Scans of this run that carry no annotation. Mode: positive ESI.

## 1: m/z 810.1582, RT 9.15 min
{"mz": 115.116, "i": 43}
{"mz": 173.152, "i": 100}
{"mz": 175.130, "i": 33}
{"mz": 201.125, "i": 29}
{"mz": 227.199, "i": 60}
{"mz": 233.173, "i": 24}
{"mz": 233.209, "i": 28}
{"mz": 290.244, "i": 22}
{"mz": 298.746, "i": 22}
{"mz": 299.729, "i": 27}
{"mz": 321.268, "i": 31}
{"mz": 360.254, "i": 29}
{"mz": 405.321, "i": 32}
{"mz": 427.301, "i": 27}
{"mz": 615.491, "i": 22}
{"mz": 618.904, "i": 23}
{"mz": 641.936, "i": 24}
{"mz": 803.579, "i": 36}
{"mz": 806.592, "i": 42}
{"mz": 806.637, "i": 28}
{"mz": 808.567, "i": 26}
{"mz": 808.625, "i": 25}

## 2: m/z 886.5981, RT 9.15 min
{"mz": 101.063, "i": 7}
{"mz": 227.204, "i": 26}
{"mz": 228.208, "i": 7}
{"mz": 276.910, "i": 8}
{"mz": 283.275, "i": 6}
{"mz": 293.198, "i": 6}
{"mz": 341.791, "i": 7}
{"mz": 367.109, "i": 6}
{"mz": 601.400, "i": 9}
{"mz": 640.947, "i": 6}
{"mz": 727.435, "i": 7}
{"mz": 789.419, "i": 7}
{"mz": 801.568, "i": 100}
{"mz": 802.576, "i": 39}
{"mz": 803.574, "i": 14}
{"mz": 804.597, "i": 10}
{"mz": 804.662, "i": 7}
{"mz": 844.602, "i": 7}
{"mz": 882.647, "i": 7}
{"mz": 883.609, "i": 6}
{"mz": 884.663, "i": 4}

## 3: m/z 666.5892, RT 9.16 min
{"mz": 96.087, "i": 7}
{"mz": 115.108, "i": 7}
{"mz": 119.088, "i": 8}
{"mz": 138.097, "i": 9}
{"mz": 173.156, "i": 7}
{"mz": 199.179, "i": 8}
{"mz": 214.153, "i": 9}
{"mz": 227.201, "i": 100}
{"mz": 228.204, "i": 18}
{"mz": 243.175, "i": 11}
{"mz": 259.240, "i": 8}
{"mz": 330.231, "i": 7}
{"mz": 337.763, "i": 7}
{"mz": 349.289, "i": 8}
{"mz": 358.268, "i": 9}
{"mz": 359.253, "i": 15}
{"mz": 363.999, "i": 7}
{"mz": 374.747, "i": 7}
{"mz": 533.697, "i": 7}
{"mz": 579.432, "i": 9}
{"mz": 600.676, "i": 8}
{"mz": 664.996, "i": 11}

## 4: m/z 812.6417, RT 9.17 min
{"mz": 115.111, "i": 18}
{"mz": 124.080, "i": 7}
{"mz": 159.141, "i": 8}
{"mz": 173.153, "i": 22}
{"mz": 175.130, "i": 11}
{"mz": 214.150, "i": 9}
{"mz": 227.198, "i": 9}
{"mz": 231.209, "i": 15}
{"mz": 232.205, "i": 11}
{"mz": 233.169, "i": 13}
{"mz": 269.723, "i": 7}
{"mz": 297.284, "i": 10}
{"mz": 365.138, "i": 15}
{"mz": 444.820, "i": 8}
{"mz": 763.547, "i": 9}
{"mz": 803.546, "i": 8}
{"mz": 809.083, "i": 8}
{"mz": 809.615, "i": 100}
{"mz": 809.827, "i": 8}
{"mz": 810.115, "i": 97}
{"mz": 810.619, "i": 78}
{"mz": 811.118, "i": 24}

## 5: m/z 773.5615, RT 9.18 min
{"mz": 107.966, "i": 96}
{"mz": 123.079, "i": 77}
{"mz": 227.210, "i": 77}
{"mz": 269.960, "i": 100}
{"mz": 272.202, "i": 85}
{"mz": 298.733, "i": 85}
{"mz": 323.964, "i": 73}
{"mz": 349.249, "i": 73}
{"mz": 384.915, "i": 73}
{"mz": 419.203, "i": 73}
{"mz": 447.855, "i": 81}
{"mz": 465.373, "i": 96}
{"mz": 545.368, "i": 62}
{"mz": 627.481, "i": 73}
{"mz": 690.713, "i": 77}
{"mz": 757.024, "i": 73}
{"mz": 759.044, "i": 92}
{"mz": 769.571, "i": 50}
{"mz": 770.684, "i": 88}

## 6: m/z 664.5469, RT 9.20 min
{"mz": 173.154, "i": 75}
{"mz": 174.143, "i": 44}
{"mz": 175.136, "i": 40}
{"mz": 231.200, "i": 40}
{"mz": 243.180, "i": 44}
{"mz": 269.731, "i": 42}
{"mz": 270.231, "i": 39}
{"mz": 289.235, "i": 39}
{"mz": 322.209, "i": 42}
{"mz": 356.775, "i": 40}
{"mz": 405.329, "i": 40}
{"mz": 408.405, "i": 40}
{"mz": 415.835, "i": 39}
{"mz": 531.265, "i": 39}
{"mz": 532.916, "i": 47}
{"mz": 616.162, "i": 39}
{"mz": 655.998, "i": 74}
{"mz": 656.500, "i": 100}
{"mz": 657.983, "i": 40}
{"mz": 662.514, "i": 51}
{"mz": 662.589, "i": 49}
{"mz": 662.838, "i": 53}

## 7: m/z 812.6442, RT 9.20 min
{"mz": 115.112, "i": 7}
{"mz": 117.090, "i": 11}
{"mz": 145.118, "i": 7}
{"mz": 157.121, "i": 6}
{"mz": 173.153, "i": 27}
{"mz": 175.133, "i": 7}
{"mz": 197.113, "i": 7}
{"mz": 227.204, "i": 6}
{"mz": 231.194, "i": 9}
{"mz": 233.176, "i": 8}
{"mz": 241.205, "i": 6}
{"mz": 255.231, "i": 8}
{"mz": 289.236, "i": 6}
{"mz": 736.288, "i": 6}
{"mz": 757.552, "i": 16}
{"mz": 758.538, "i": 7}
{"mz": 801.585, "i": 8}
{"mz": 808.599, "i": 7}
{"mz": 809.614, "i": 100}
{"mz": 810.116, "i": 85}
{"mz": 810.619, "i": 74}
{"mz": 811.122, "i": 27}

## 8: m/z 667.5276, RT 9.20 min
{"mz": 115.110, "i": 17}
{"mz": 117.090, "i": 15}
{"mz": 171.134, "i": 10}
{"mz": 173.154, "i": 18}
{"mz": 189.154, "i": 10}
{"mz": 233.173, "i": 15}
{"mz": 309.263, "i": 11}
{"mz": 316.712, "i": 11}
{"mz": 365.149, "i": 10}
{"mz": 379.415, "i": 9}
{"mz": 428.305, "i": 11}
{"mz": 433.819, "i": 10}
{"mz": 491.078, "i": 10}
{"mz": 655.988, "i": 21}
{"mz": 656.495, "i": 10}
{"mz": 657.001, "i": 9}
{"mz": 658.722, "i": 10}
{"mz": 664.508, "i": 100}
{"mz": 665.013, "i": 66}
{"mz": 665.152, "i": 18}
{"mz": 665.512, "i": 42}
{"mz": 665.966, "i": 10}

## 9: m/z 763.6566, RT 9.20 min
{"mz": 115.074, "i": 4}
{"mz": 117.094, "i": 5}
{"mz": 139.075, "i": 4}
{"mz": 147.118, "i": 5}
{"mz": 175.132, "i": 6}
{"mz": 186.112, "i": 5}
{"mz": 227.199, "i": 7}
{"mz": 247.822, "i": 4}
{"mz": 321.276, "i": 12}
{"mz": 343.952, "i": 5}
{"mz": 429.276, "i": 5}
{"mz": 437.354, "i": 6}
{"mz": 487.324, "i": 5}
{"mz": 488.329, "i": 8}
{"mz": 559.371, "i": 5}
{"mz": 560.376, "i": 6}
{"mz": 641.951, "i": 5}
{"mz": 745.590, "i": 10}
{"mz": 759.553, "i": 89}
{"mz": 760.555, "i": 100}
{"mz": 760.641, "i": 5}
{"mz": 761.554, "i": 32}

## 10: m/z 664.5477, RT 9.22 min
{"mz": 117.090, "i": 35}
{"mz": 173.153, "i": 49}
{"mz": 174.159, "i": 18}
{"mz": 231.196, "i": 26}
{"mz": 232.183, "i": 20}
{"mz": 233.173, "i": 40}
{"mz": 291.210, "i": 18}
{"mz": 302.718, "i": 19}
{"mz": 356.787, "i": 19}
{"mz": 371.236, "i": 22}
{"mz": 385.797, "i": 19}
{"mz": 414.834, "i": 20}
{"mz": 563.404, "i": 22}
{"mz": 655.993, "i": 77}
{"mz": 656.498, "i": 100}
{"mz": 657.006, "i": 23}
{"mz": 657.503, "i": 27}
{"mz": 658.464, "i": 26}
{"mz": 658.977, "i": 25}
{"mz": 661.431, "i": 26}
{"mz": 661.835, "i": 22}
{"mz": 662.581, "i": 19}

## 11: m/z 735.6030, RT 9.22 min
{"mz": 109.102, "i": 5}
{"mz": 134.103, "i": 3}
{"mz": 151.084, "i": 4}
{"mz": 210.194, "i": 3}
{"mz": 225.182, "i": 4}
{"mz": 227.200, "i": 100}
{"mz": 228.203, "i": 12}
{"mz": 229.200, "i": 3}
{"mz": 270.224, "i": 3}
{"mz": 276.225, "i": 3}
{"mz": 291.206, "i": 4}
{"mz": 292.294, "i": 3}
{"mz": 292.854, "i": 4}
{"mz": 296.253, "i": 3}
{"mz": 311.248, "i": 4}
{"mz": 356.779, "i": 4}
{"mz": 360.291, "i": 4}
{"mz": 411.327, "i": 4}
{"mz": 591.105, "i": 4}
{"mz": 654.397, "i": 4}
{"mz": 687.597, "i": 3}
{"mz": 732.565, "i": 4}

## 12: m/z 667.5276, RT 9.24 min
{"mz": 115.110, "i": 13}
{"mz": 117.090, "i": 10}
{"mz": 118.096, "i": 3}
{"mz": 173.154, "i": 13}
{"mz": 175.131, "i": 3}
{"mz": 231.198, "i": 5}
{"mz": 233.176, "i": 6}
{"mz": 241.202, "i": 3}
{"mz": 243.174, "i": 3}
{"mz": 251.180, "i": 3}
{"mz": 269.722, "i": 3}
{"mz": 387.277, "i": 4}
{"mz": 429.275, "i": 3}
{"mz": 601.427, "i": 3}
{"mz": 655.998, "i": 9}
{"mz": 656.500, "i": 8}
{"mz": 657.003, "i": 3}
{"mz": 658.477, "i": 3}
{"mz": 664.511, "i": 100}
{"mz": 665.011, "i": 85}
{"mz": 665.512, "i": 51}
{"mz": 666.015, "i": 16}

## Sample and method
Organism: Homo sapiens
Instrument: maXis
Preparation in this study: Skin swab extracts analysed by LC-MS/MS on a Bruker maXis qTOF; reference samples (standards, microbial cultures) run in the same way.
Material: skin swab
Data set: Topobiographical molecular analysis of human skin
